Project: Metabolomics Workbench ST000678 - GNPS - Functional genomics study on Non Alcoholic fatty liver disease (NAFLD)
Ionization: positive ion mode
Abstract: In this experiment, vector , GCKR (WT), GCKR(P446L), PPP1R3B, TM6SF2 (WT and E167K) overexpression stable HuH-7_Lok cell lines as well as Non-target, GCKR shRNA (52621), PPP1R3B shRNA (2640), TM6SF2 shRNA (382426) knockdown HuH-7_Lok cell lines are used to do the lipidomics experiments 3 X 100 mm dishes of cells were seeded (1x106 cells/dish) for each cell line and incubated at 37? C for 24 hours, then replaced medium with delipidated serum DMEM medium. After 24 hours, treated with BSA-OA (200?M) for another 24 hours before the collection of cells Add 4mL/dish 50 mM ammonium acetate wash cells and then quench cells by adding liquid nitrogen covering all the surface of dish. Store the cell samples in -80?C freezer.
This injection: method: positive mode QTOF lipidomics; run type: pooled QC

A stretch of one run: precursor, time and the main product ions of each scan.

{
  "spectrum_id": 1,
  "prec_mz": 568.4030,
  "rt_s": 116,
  "moz": [184.0725,492.3452,510.3551,568.4012],
  "int": [12,6,100,21]
}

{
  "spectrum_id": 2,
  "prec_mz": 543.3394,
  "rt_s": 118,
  "moz": [59.0641,89.0651,97.0835,122.0713,133.0833,184.0739,265.1059,301.1311,483.1958,483.2138,508.3295,526.3141,526.3708,541.5739,543.3397],
  "int": [17,2,2,5,3,5,5,1,22,4,3,8,1,2,100]
}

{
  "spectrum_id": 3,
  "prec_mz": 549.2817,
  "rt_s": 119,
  "moz": [119.0849,120.0889,133.0649,263.1300,264.1300,397.1994,398.2059,412.1781,489.2191,490.2425,531.2778,532.2748],
  "int": [14,6,3,4,3,2,6,3,4,5,3,100]
}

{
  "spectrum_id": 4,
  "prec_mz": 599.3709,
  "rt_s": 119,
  "moz": [111.0920,119.0842,163.1096,219.1720,263.1321,308.1397,346.1759,364.1906,372.2233,436.2447,470.2263,512.3641,526.2903,531.2670,531.2912,541.3308,581.4579,581.4886],
  "int": [7,15,29,68,7,4,11,25,9,12,100,14,89,45,17,5,5,6]
}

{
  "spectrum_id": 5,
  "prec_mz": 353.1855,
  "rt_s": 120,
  "moz": [55.0561,57.0719,81.0718,83.0501,95.0866,147.1146,159.0215,211.0512,301.2880,318.2926,319.3000,335.2993,336.3166,353.1891],
  "int": [2,2,4,7,3,4,2,3,8,4,16,3,100,92]
}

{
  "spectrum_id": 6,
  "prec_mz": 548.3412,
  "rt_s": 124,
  "moz": [119.0855,133.0646,235.1479,243.1003,263.1275,307.1165,397.2000,411.1798,531.2727],
  "int": [48,12,4,2,19,8,21,11,100]
}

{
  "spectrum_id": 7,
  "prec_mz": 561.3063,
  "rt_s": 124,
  "moz": [59.0630,544.4072,561.3127],
  "int": [10,2,100]
}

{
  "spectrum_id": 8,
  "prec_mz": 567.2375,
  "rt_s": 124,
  "moz": [59.0612,567.2349],
  "int": [16,100]
}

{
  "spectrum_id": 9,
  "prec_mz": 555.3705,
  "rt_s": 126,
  "moz": [122.0709,126.0372,301.1426,434.3063,495.2025,555.3665],
  "int": [20,2,1,26,1,100]
}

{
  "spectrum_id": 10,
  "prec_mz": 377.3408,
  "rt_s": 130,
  "moz": [89.0591,117.0014,133.0858,147.0196,151.0925,175.0187,177.1134,195.1224,217.0532,256.9624,261.0399,261.0542,295.1801,295.1964,317.1980,321.0226,342.3013,360.3050],
  "int": [15,4,14,9,8,4,10,100,9,46,14,3,4,13,5,22,11,8]
}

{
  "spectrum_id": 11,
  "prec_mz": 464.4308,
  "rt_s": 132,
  "moz": [74.0984,88.1126,95.0846,171.1422,298.0900,303.2337,310.3081,320.2621,321.2617,341.0170,391.3701,431.0920,447.1031,447.2135,447.2400,447.3039,447.3232,464.4264],
  "int": [3,45,2,2,4,20,5,4,2,3,2,3,3,2,2,3,2,100]
}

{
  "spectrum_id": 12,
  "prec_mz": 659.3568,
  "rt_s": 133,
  "moz": [87.0582,129.1021,129.1392,301.1994,301.2163,381.2334,459.2769,460.2878,531.2606,558.4406,599.1307,599.3889,599.4395,641.4343,642.3524,642.4642,650.9528,657.2545],
  "int": [15,100,14,7,8,5,14,12,5,13,21,7,9,6,13,8,11,13]
}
